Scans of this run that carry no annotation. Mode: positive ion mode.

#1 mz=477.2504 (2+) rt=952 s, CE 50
mz,intensity
110.0710,100
114.8593,45
135.1266,46
254.0740,45
701.6614,49

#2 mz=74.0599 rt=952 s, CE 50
mz,intensity
46.0651,100
74.0601,7

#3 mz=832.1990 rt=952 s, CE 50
mz,intensity
102.0910,29
110.0715,100
112.9008,33
120.0808,47
129.1023,31
131.1150,35
223.8813,34
503.1445,41

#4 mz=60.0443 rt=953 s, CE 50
mz,intensity
42.0338,2
43.0178,36
60.0443,100

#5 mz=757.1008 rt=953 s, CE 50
mz,intensity
84.0807,73
86.0966,56
110.0713,100
120.0804,35
599.3682,35

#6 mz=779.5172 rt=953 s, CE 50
mz,intensity
434.0645,100

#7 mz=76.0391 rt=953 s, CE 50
mz,intensity
41.0537,42
45.8786,43
49.5566,42
49.6607,45
53.4617,53
58.0651,59
76.0393,100

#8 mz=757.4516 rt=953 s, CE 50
mz,intensity
84.0807,95
86.0964,46
110.0716,100
120.0808,48
492.2579,28

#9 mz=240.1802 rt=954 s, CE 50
mz,intensity
50.2066,78
51.8994,86
61.6051,100
70.6428,85

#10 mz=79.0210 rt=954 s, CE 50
mz,intensity
40.3874,15
42.6431,12
51.1013,13
52.6471,14
63.9979,17
79.0212,100

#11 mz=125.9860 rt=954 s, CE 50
mz,intensity
51.9555,48
81.0332,44
84.9602,52
108.0449,100

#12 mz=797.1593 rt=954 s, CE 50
mz,intensity
404.9151,58
781.2453,100
797.1575,88

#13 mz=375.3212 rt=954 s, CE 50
mz,intensity
64.3996,63
93.2818,68
181.1034,70
228.4204,90
230.9439,73
253.2708,100
354.4510,73

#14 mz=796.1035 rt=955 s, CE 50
mz,intensity
122.9754,85
132.0282,100
191.1745,84
252.1345,91

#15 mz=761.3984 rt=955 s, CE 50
mz,intensity
86.0967,78
110.0713,100
120.0815,63
253.0708,55
675.6185,61

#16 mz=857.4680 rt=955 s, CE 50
mz,intensity
790.4636,100

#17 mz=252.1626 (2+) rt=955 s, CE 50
mz,intensity
84.0808,100
105.7263,17
117.1024,34
169.0969,22
179.3598,20
198.6126,21
323.7205,19
394.1439,19
400.3170,18

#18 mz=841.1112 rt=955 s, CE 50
mz,intensity
437.2052,92
821.6742,100

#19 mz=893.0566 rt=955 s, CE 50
mz,intensity
581.4896,64
653.5587,69
886.9900,100

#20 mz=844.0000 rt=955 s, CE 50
mz,intensity
434.1817,100
620.3475,98

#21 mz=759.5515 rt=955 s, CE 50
mz,intensity
2293.5730,86
2752.2266,92
4453.5664,100

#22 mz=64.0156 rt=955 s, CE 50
mz,intensity
45.4659,88
45.6018,86
47.0648,100
50.7753,98

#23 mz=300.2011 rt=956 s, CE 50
mz,intensity
57.0756,83
77.0444,90
89.0597,100
94.0181,93
152.8540,84
154.1067,90
266.0513,91

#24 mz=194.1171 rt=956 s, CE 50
mz,intensity
58.0652,22
107.0493,21
135.0441,100
194.1175,45

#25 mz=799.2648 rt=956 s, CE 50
mz,intensity
728.6816,100

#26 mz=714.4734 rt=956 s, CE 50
mz,intensity
409.6154,89
443.3338,100
607.4540,95

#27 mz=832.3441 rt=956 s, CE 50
mz,intensity
110.0711,100
120.0808,80
129.1023,40
136.0763,32
271.8262,30
285.3210,33
486.7775,37

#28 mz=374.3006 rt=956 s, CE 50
mz,intensity
50.8201,100
70.1710,88
92.9062,99
226.7423,86

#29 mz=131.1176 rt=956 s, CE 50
mz,intensity
88.0756,23
131.1176,100

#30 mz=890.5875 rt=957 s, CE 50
mz,intensity
654.3694,100

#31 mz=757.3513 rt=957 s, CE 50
mz,intensity
514.9698,100

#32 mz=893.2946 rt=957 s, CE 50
mz,intensity
1050.7540,100
1796.3007,83

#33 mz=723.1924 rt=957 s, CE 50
mz,intensity
84.0808,69
86.0963,51
108.9643,29
110.0717,100
111.9786,27
120.0815,35
129.1021,35
173.8671,36
426.2099,35
474.7310,31
510.1559,28

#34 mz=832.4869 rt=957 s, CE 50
mz,intensity
110.0714,100
120.0807,60
129.1032,35
169.0969,26
317.9989,29
487.0589,26

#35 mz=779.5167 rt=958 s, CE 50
mz,intensity
503.6337,100

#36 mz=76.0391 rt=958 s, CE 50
mz,intensity
42.7598,33
49.0637,34
57.6099,36
59.1325,33
62.0706,35
72.0491,38
76.0393,100

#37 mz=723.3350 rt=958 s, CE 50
mz,intensity
84.0806,58
86.0965,76
88.0741,38
110.0714,100
120.0806,42
201.1035,45
491.2805,39

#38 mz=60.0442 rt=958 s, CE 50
mz,intensity
42.0337,3
43.0178,38
60.0443,100

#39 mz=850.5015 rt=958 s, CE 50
mz,intensity
110.0715,100
115.1683,27
177.9866,30
184.2959,27

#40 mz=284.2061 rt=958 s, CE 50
mz,intensity
56.4944,100
81.4500,79
85.9873,93
175.9480,92
185.3795,90
267.2271,92

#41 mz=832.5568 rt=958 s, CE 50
mz,intensity
110.0710,100
120.0810,64
121.0852,20
389.3716,23

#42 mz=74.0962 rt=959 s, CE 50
mz,intensity
46.0650,11
74.0964,100

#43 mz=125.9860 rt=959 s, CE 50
mz,intensity
56.7299,47
59.2020,42
85.6076,55
107.8619,48
108.0445,100
118.6377,45

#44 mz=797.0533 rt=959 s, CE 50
mz,intensity
1782.0164,100
1888.5201,81

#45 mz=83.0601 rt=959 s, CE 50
mz,intensity
42.0338,100
83.0602,31

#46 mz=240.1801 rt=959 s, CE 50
mz,intensity
79.4203,98
148.2806,100
229.8599,93

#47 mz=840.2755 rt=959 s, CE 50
mz,intensity
91.6027,55
94.4445,62
110.0714,100
147.7611,58
189.6156,59

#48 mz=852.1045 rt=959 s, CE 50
mz,intensity
110.0715,100
120.0809,60
199.1942,40
250.3398,47

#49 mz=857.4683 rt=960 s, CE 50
mz,intensity
593.6617,58
725.9297,100

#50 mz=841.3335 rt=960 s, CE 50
mz,intensity
482.2824,100
797.9283,88
803.4170,92

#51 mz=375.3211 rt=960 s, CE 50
mz,intensity
108.0153,67
121.2231,62
129.0074,70
158.2814,68
228.4324,100

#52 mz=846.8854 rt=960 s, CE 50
mz,intensity
110.0712,100
129.1024,44
526.2258,28
621.7255,30

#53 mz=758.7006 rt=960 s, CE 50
mz,intensity
83.0604,33
84.0807,53
86.0964,31
110.0715,100
129.1021,43
378.7325,27
696.3447,28

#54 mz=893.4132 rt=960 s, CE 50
mz,intensity
480.6951,100

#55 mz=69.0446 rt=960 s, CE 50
mz,intensity
61.8637,15
64.0975,10
65.5246,11
69.0446,100

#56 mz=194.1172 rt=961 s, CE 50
mz,intensity
58.0651,28
107.0493,22
135.0441,100
194.1180,73

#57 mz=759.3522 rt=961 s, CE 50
mz,intensity
1098.9052,64
1140.9193,74
1250.3256,65
5306.5835,100

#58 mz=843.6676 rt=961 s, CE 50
mz,intensity
554.9306,71
839.0577,100

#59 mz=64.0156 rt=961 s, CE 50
mz,intensity
45.9630,82
51.6633,83
61.5097,100

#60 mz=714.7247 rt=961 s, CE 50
mz,intensity
482.6263,98
488.6353,99
563.8954,100

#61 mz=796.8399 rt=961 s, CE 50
mz,intensity
568.8359,100

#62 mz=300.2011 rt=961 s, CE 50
mz,intensity
54.5775,75
67.6469,85
70.8120,79
81.7225,94
90.7262,86
117.1939,100
158.9340,86

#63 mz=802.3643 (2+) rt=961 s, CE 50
mz,intensity
247.3388,85
307.7067,85
365.2919,77
474.9325,87
748.2812,100

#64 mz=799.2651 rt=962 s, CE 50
mz,intensity
496.2931,88
631.3824,100

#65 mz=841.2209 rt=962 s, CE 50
mz,intensity
767.4500,100

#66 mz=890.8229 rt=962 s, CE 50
mz,intensity
654.3624,88
767.4478,82
870.1462,87
888.3205,100

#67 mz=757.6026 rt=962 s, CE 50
mz,intensity
755.6923,100

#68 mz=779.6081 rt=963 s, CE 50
mz,intensity
401.8444,100

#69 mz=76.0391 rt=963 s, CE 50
mz,intensity
56.9521,47
76.0394,100

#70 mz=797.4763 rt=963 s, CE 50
mz,intensity
759.2468,100
797.4722,90

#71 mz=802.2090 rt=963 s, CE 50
mz,intensity
84.0745,27
84.0806,86
86.0963,53
110.0716,100
129.1014,34
310.0078,29
684.6213,29

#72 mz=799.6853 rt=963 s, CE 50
mz,intensity
484.2845,100
493.6683,93

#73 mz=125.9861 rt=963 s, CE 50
mz,intensity
63.9093,41
84.9597,100
108.0446,91

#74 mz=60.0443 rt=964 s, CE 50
mz,intensity
42.0339,2
43.0178,36
60.0443,100

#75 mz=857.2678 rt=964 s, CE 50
mz,intensity
451.6793,100

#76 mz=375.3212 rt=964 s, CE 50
mz,intensity
61.6760,86
65.8709,79
71.6080,91
81.4391,84
131.2997,79
328.9553,100

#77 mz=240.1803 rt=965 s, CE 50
mz,intensity
72.0210,96
75.0311,95
82.6053,95
128.7183,100

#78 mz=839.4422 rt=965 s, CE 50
mz,intensity
110.0707,100
228.4285,92
275.6474,50

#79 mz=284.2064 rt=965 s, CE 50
mz,intensity
51.6981,70
52.4679,79
52.9167,71
52.9217,77
72.3737,100
77.8360,88
85.6281,82
90.8120,85
94.3643,85
215.3040,94

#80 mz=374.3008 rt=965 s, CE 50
mz,intensity
51.0124,98
54.9458,77
57.8810,100
72.9306,87
126.7270,89
139.2976,83

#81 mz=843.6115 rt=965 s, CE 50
mz,intensity
654.3676,100

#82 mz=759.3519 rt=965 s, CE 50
mz,intensity
611.7810,100

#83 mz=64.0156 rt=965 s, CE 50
mz,intensity
43.9051,87
49.5098,100

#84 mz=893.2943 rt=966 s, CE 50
mz,intensity
438.6761,100
448.6294,86
521.6939,94
562.3017,78
646.3391,78
671.5983,94
672.9294,90
673.2536,88
724.8672,94
729.2194,80
764.3891,79
809.2004,98
821.3089,82
867.4745,77

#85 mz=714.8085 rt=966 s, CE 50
mz,intensity
549.9980,100

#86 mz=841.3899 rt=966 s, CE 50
mz,intensity
455.6727,91
496.3746,89
501.2440,97
528.0143,100
637.2272,99
735.0764,90
800.8889,100

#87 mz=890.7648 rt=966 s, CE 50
mz,intensity
475.6364,84
767.4560,100

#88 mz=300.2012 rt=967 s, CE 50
mz,intensity
63.3408,90
68.7241,81
77.0001,89
89.0590,77
109.3461,91
178.8351,79
201.3450,82
228.4310,100

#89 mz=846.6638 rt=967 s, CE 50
mz,intensity
110.0713,100
129.1026,36
141.1030,23
143.8206,18
467.2837,17

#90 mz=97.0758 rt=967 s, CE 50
mz,intensity
67.8981,11
69.8799,12
97.0760,100

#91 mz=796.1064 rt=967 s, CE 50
mz,intensity
110.0708,99
111.0911,83
418.6179,100
482.6743,99

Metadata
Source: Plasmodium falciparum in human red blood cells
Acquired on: Thermo Orbitrap Exploris 240
Material: red blood cells
Time: 8 h
Health: infected
Dose: 41 µM
Strain: PfD7-GFP
Sample: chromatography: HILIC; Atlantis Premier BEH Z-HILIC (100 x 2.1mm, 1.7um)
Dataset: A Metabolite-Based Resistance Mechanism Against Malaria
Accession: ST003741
